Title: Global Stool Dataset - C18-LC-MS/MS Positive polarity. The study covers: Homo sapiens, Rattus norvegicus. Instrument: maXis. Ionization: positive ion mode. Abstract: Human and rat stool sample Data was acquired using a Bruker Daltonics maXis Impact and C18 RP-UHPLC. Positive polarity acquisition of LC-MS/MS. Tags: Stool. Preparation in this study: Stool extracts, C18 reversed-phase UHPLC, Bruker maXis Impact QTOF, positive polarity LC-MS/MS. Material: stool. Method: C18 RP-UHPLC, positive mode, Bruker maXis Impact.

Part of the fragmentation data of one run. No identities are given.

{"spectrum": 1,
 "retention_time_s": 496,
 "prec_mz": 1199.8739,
 "peakList": [[357.279, 120], [358.279, 41], [415.284, 999], [416.286, 259], [417.288, 52], [433.293, 196], [434.293, 44], [807.577, 39]]}

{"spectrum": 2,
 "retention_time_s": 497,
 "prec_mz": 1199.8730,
 "peakList": [[357.279, 89], [415.283, 999], [416.287, 298], [417.289, 55], [433.294, 180], [434.296, 46], [807.582, 42]]}

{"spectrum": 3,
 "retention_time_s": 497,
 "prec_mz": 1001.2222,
 "peakList": [[355.260, 50], [357.279, 999], [358.281, 324], [359.282, 114], [415.283, 696], [416.289, 175], [431.249, 79], [433.292, 175], [449.260, 108], [467.270, 62], [557.347, 52], [787.523, 181], [788.525, 56], [805.527, 255], [806.538, 107], [823.540, 91], [841.541, 95], [842.549, 107]]}

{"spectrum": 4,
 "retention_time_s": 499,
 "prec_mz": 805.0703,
 "peakList": [[161.132, 33], [195.133, 36], [247.170, 38], [356.262, 35], [357.279, 530], [358.284, 175], [415.283, 999], [416.285, 155], [431.246, 60], [433.295, 125], [449.259, 173], [450.274, 44]]}

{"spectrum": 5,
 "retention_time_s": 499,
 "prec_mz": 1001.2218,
 "peakList": [[355.269, 56], [357.280, 999], [358.283, 383], [359.286, 59], [415.283, 719], [416.284, 158], [417.280, 48], [431.247, 54], [433.296, 94], [434.301, 51], [449.257, 131], [787.521, 80], [788.519, 82], [805.529, 182], [806.530, 104], [807.560, 62], [824.559, 48], [841.559, 75]]}

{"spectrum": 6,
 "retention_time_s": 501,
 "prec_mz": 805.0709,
 "peakList": [[175.150, 35], [201.159, 31], [275.200, 33], [355.268, 71], [356.269, 30], [357.279, 540], [358.282, 172], [359.283, 33], [415.284, 999], [416.288, 218], [431.244, 49], [432.250, 44], [433.293, 215], [434.298, 41], [449.259, 110], [450.264, 57], [453.264, 30], [467.273, 34]]}

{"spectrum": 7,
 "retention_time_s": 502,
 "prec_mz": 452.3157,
 "peakList": [[104.107, 498], [124.999, 359], [135.119, 350], [140.068, 274], [166.062, 314], [175.148, 281], [181.027, 490], [184.073, 936], [195.138, 334], [240.101, 311], [357.281, 865], [358.288, 322], [395.232, 374], [413.240, 374], [431.247, 550], [449.260, 999], [450.265, 269], [452.316, 675]]}

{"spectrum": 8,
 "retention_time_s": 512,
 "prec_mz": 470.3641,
 "peakList": [[97.036, 287], [159.115, 311], [161.126, 338], [171.118, 295], [184.072, 303], [185.132, 385], [209.131, 354], [215.178, 606], [240.041, 330], [320.141, 346], [337.254, 358], [339.269, 456], [397.307, 999], [398.317, 555], [413.254, 425], [415.319, 397], [447.238, 610], [455.318, 326]]}

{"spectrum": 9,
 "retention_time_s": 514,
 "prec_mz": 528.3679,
 "peakList": [[104.103, 157], [154.086, 193], [184.074, 180], [217.175, 144], [252.131, 148], [266.095, 142], [283.146, 211], [309.228, 144], [337.249, 150], [338.245, 157], [455.322, 242], [456.325, 211], [470.844, 157], [472.191, 180], [481.405, 170], [491.291, 188], [494.344, 215], [528.369, 999]]}

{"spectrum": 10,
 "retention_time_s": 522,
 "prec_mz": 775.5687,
 "peakList": [[337.237, 68], [339.250, 999], [340.251, 185], [341.254, 33], [459.306, 199], [460.310, 69]]}

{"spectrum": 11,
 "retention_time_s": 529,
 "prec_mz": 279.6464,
 "peakList": [[104.105, 424], [107.085, 118], [112.990, 452], [118.921, 132], [124.998, 325], [136.930, 622], [149.019, 184], [154.941, 132], [162.945, 485], [166.063, 165], [180.954, 378], [181.022, 142], [184.072, 999], [186.070, 129], [186.129, 127], [192.959, 176], [198.965, 192], [216.977, 144]]}

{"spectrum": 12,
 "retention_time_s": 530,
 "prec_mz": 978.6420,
 "peakList": [[104.106, 194], [483.249, 286], [484.253, 81], [542.321, 999], [543.323, 320], [544.336, 174], [545.343, 47]]}

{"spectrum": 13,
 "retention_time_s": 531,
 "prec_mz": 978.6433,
 "peakList": [[102.066, 50], [104.106, 374], [105.112, 54], [157.130, 34], [184.072, 129], [345.236, 32], [364.101, 35], [483.245, 401], [484.242, 59], [484.258, 40], [507.261, 35], [526.328, 48], [538.188, 39], [542.320, 999], [542.400, 68], [543.322, 302], [544.337, 482], [545.343, 117]]}

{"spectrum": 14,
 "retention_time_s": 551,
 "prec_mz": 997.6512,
 "peakList": [[104.106, 134], [184.073, 49], [459.243, 199], [460.247, 64], [496.337, 46], [497.336, 56], [518.317, 999], [519.322, 360], [520.323, 61]]}

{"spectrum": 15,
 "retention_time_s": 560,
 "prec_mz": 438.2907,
 "peakList": [[121.096, 63], [140.067, 112], [149.130, 52], [155.009, 93], [181.024, 86], [189.159, 49], [229.154, 82], [231.117, 47], [238.101, 50], [266.280, 999], [267.283, 181], [267.324, 51], [284.290, 199], [285.295, 109], [319.174, 69], [337.193, 56], [364.255, 63], [420.285, 56]]}

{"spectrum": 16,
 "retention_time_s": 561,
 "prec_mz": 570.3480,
 "peakList": [[104.105, 321], [105.104, 50], [124.999, 154], [136.935, 59], [146.979, 48], [184.070, 999], [185.074, 136], [201.054, 61], [232.052, 48], [234.974, 52], [258.109, 108], [314.270, 52], [362.801, 53], [366.772, 47], [389.184, 57], [492.190, 48], [553.335, 54], [570.356, 90]]}

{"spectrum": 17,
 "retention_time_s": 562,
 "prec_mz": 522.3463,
 "peakList": [[104.105, 204], [124.997, 67], [184.070, 999], [185.072, 65], [339.283, 43], [504.335, 44], [522.346, 125]]}

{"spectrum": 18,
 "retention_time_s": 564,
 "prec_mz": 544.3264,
 "peakList": [[104.103, 416], [105.108, 37], [146.978, 346], [164.985, 34], [184.070, 146], [339.282, 247], [340.283, 80], [441.223, 39], [485.255, 999], [486.256, 342], [487.260, 57], [504.331, 47], [505.332, 47], [544.326, 143]]}

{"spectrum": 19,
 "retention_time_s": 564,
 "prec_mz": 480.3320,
 "peakList": [[98.981, 37], [104.105, 536], [105.106, 42], [124.997, 465], [155.008, 48], [166.059, 163], [181.022, 374], [182.024, 35], [184.069, 999], [185.071, 57], [240.093, 322], [241.095, 40], [308.284, 57], [309.293, 32], [339.280, 175], [340.284, 45], [480.334, 719]]}

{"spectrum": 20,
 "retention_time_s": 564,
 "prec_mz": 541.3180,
 "peakList": [[104.104, 435], [124.995, 42], [146.979, 251], [149.131, 46], [184.069, 90], [198.963, 43], [240.096, 83], [296.050, 44], [339.280, 190], [372.176, 38], [475.195, 62], [485.253, 999], [486.260, 137], [486.324, 40], [504.332, 40], [505.270, 39], [539.307, 61], [541.321, 44]]}

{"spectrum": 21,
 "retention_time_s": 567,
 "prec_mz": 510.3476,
 "peakList": [[104.105, 171], [124.998, 49], [166.054, 38], [183.923, 35], [184.071, 999], [185.073, 105], [186.083, 51], [195.000, 52], [227.192, 69], [240.099, 45], [258.107, 80], [313.263, 58], [327.281, 40], [337.265, 60], [433.231, 37], [492.334, 41], [507.266, 69], [510.344, 137]]}

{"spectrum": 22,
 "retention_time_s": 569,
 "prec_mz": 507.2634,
 "peakList": [[104.105, 87], [125.000, 113], [176.987, 50], [184.070, 999], [195.000, 250], [227.194, 52], [241.147, 47], [258.111, 66], [263.248, 52], [269.030, 60], [313.264, 150], [327.286, 78], [337.273, 55], [338.263, 60], [339.277, 59], [433.227, 61], [492.327, 113], [507.263, 100]]}

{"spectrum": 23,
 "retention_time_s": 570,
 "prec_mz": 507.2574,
 "peakList": [[104.105, 293], [124.996, 72], [131.839, 44], [153.129, 49], [176.988, 121], [184.070, 999], [195.001, 94], [258.106, 125], [313.268, 172], [314.267, 65], [327.282, 109], [337.268, 47], [339.276, 62], [353.310, 49], [449.250, 46], [489.240, 47], [492.336, 46], [507.260, 153]]}

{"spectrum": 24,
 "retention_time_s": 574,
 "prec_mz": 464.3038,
 "peakList": [[98.981, 133], [114.098, 83], [116.062, 80], [125.112, 83], [136.073, 154], [155.006, 270], [165.050, 147], [167.067, 87], [182.077, 199], [292.293, 999], [293.305, 257], [294.085, 83], [310.299, 205], [390.271, 107], [405.262, 80], [446.304, 151], [447.300, 105], [464.298, 206]]}

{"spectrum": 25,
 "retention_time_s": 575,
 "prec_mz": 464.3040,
 "peakList": [[98.986, 166], [109.107, 92], [155.004, 191], [165.053, 119], [292.295, 999], [293.302, 197], [310.304, 539], [311.309, 174], [328.216, 115], [330.189, 92], [337.163, 93], [355.257, 93], [372.180, 100], [390.273, 161], [391.279, 122], [446.298, 101], [447.283, 105], [464.306, 162]]}

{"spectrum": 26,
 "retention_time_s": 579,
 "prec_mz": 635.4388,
 "peakList": [[157.078, 42], [225.077, 49], [243.084, 80], [261.092, 92], [310.274, 51], [319.185, 168], [320.193, 50], [335.156, 177], [335.205, 122], [337.196, 852], [338.197, 257], [339.189, 126], [349.154, 49], [353.165, 153], [355.207, 999], [356.209, 246], [373.222, 91], [374.219, 52]]}

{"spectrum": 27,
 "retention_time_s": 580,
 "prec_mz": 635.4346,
 "peakList": [[133.081, 106], [135.114, 111], [144.070, 113], [177.108, 120], [309.266, 426], [310.266, 158], [319.184, 380], [321.231, 122], [333.141, 170], [335.155, 505], [336.213, 107], [337.193, 841], [338.197, 410], [339.189, 184], [341.160, 130], [353.166, 310], [355.201, 999], [356.209, 383]]}

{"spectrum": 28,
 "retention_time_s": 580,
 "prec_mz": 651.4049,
 "peakList": [[188.096, 119], [241.034, 105], [259.051, 95], [309.266, 528], [310.272, 190], [321.226, 130], [331.219, 97], [335.155, 654], [336.159, 156], [337.163, 159], [343.207, 100], [351.157, 150], [351.241, 202], [353.165, 999], [354.177, 237], [354.220, 114], [355.163, 229], [357.185, 117]]}

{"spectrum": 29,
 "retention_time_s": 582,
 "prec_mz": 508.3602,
 "peakList": [[98.980, 76], [104.103, 791], [124.996, 365], [147.109, 52], [155.004, 72], [166.056, 112], [181.018, 95], [184.067, 999], [185.068, 160], [191.166, 59], [240.091, 176], [313.265, 57], [337.188, 88], [339.276, 460], [340.279, 62], [355.205, 91], [506.349, 321], [508.361, 511]]}

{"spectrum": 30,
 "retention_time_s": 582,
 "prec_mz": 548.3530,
 "peakList": [[104.104, 230], [105.109, 51], [124.998, 91], [133.086, 51], [140.064, 81], [184.067, 999], [185.066, 92], [199.155, 66], [251.191, 51], [258.104, 56], [274.152, 55], [306.275, 74], [321.225, 69], [337.201, 109], [365.295, 64], [475.186, 59], [530.352, 128], [548.353, 529]]}
